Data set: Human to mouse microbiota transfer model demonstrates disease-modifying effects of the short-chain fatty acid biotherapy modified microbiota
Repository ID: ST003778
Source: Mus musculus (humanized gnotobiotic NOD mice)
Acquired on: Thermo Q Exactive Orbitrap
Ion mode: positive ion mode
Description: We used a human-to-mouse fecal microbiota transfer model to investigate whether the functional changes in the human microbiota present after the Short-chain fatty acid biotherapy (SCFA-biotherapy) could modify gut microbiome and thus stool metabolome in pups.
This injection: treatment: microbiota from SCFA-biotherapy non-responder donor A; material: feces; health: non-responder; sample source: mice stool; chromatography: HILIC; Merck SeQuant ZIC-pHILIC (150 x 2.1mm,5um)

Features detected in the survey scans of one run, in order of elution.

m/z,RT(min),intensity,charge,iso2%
310.177,16.08,2.8e6,1,-
472.209,16.08,1.5e6,-,-
257.150,16.09,2.2e6,-,-
307.096,16.09,2.1e6,1,-
244.166,16.09,1.6e6,-,-
233.150,16.09,9.4e5,-,-
246.157,16.11,2.6e6,-,-
319.162,16.13,3.0e6,-,-
270.101,16.13,1.3e6,-,-
234.044,16.13,1.3e6,-,-
271.129,16.13,1.1e6,-,-
295.166,16.13,9.4e5,-,-
291.131,16.14,8.7e5,-,-
382.083,16.16,2.6e6,-,-
351.069,16.16,1.7e6,1,-
291.155,16.16,1.6e6,-,-
383.079,16.16,1.6e6,1,-
283.141,16.16,8.8e5,-,-
361.154,16.19,2.0e6,-,-
261.145,16.19,1.5e6,-,-
407.230,16.20,3.7e6,1,-
272.136,16.20,2.4e6,-,-
269.137,16.20,9.1e5,-,-
171.150,16.22,3.2e6,1,-
221.077,16.22,1.3e6,-,-
325.114,16.22,9.4e5,-,-
329.171,16.23,4.6e6,1,-
304.187,16.23,2.3e6,-,-
192.139,16.25,1.2e6,-,-
511.293,16.25,1.1e6,-,-
220.082,16.26,1.4e6,-,-
271.141,16.33,2.8e6,-,-
197.098,16.33,9.4e5,-,-
285.157,16.34,8.6e5,-,-
267.134,16.37,1.4e6,1,-
343.162,16.37,1.1e6,-,-
416.215,16.37,8.6e5,-,-
264.072,16.42,2.9e6,-,-
317.146,16.43,4.5e6,1,-
326.050,16.43,3.1e6,-,-
327.107,16.43,2.7e6,1,-
290.156,16.43,1.1e6,-,-
262.050,16.43,9.1e5,-,-
262.140,16.45,2.4e6,1,-
355.101,16.45,1.2e6,-,-
421.245,16.45,1.2e6,-,-
329.098,16.47,2.7e6,-,-
278.088,16.48,1.5e6,-,-
378.188,16.48,1.1e6,-,-
185.056,16.48,8.9e5,-,-
263.161,16.50,4.0e6,-,-
258.145,16.50,9.1e5,-,-
312.156,16.51,8.7e5,-,-
404.215,16.54,2.3e6,-,-
205.986,16.54,1.4e6,-,-
169.033,16.54,9.5e5,-,-
148.097,16.56,2.6e6,-,-
326.172,16.56,2.5e6,1,-
531.268,16.56,2.0e6,-,-
305.146,16.56,1.5e6,-,-
253.119,16.61,1.6e6,-,-
276.155,16.64,1.8e6,-,-
246.109,16.64,1.2e6,-,-
292.103,16.65,1.6e6,-,-
367.206,16.65,1.1e6,-,-
372.115,16.65,8.6e5,-,-
393.214,16.67,3.6e6,1,-
94.930,16.68,2.5e6,-,-
413.229,16.68,8.9e5,1,-
258.121,16.70,8.7e5,-,-
286.152,16.71,1.3e6,-,-
176.876,16.77,3.0e6,-,-
527.160,16.79,1.4e6,-,-
219.135,16.81,4.3e6,-,-
523.207,16.81,2.3e6,-,-
310.177,16.81,1.5e6,-,-
132.102,16.81,1.1e6,-,-
202.132,16.81,9.7e5,-,-
160.902,16.84,2.3e6,-,-
94.930,16.85,3.0e6,-,-
337.173,16.85,1.3e6,-,-
191.140,16.85,9.5e5,-,-
338.173,16.87,8.8e5,-,-
232.141,16.88,1.6e6,-,-
258.145,16.88,1.2e6,-,-
285.096,16.90,9.7e5,-,-
244.130,16.91,1.3e6,-,-
437.240,16.93,2.1e6,-,-
366.140,16.94,1.8e6,-,-
491.248,16.94,9.3e5,-,-
586.161,16.94,8.9e5,-,-
289.067,16.94,8.8e5,-,-
279.156,16.96,1.3e6,-,-
287.101,16.96,9.4e5,-,-
246.127,16.97,1.5e6,-,-
546.204,16.97,1.3e6,-,-
372.192,16.97,1.0e6,-,-
287.143,16.97,9.4e5,-,-
146.166,16.99,2.9e6,-,-
94.930,16.99,2.5e6,-,-
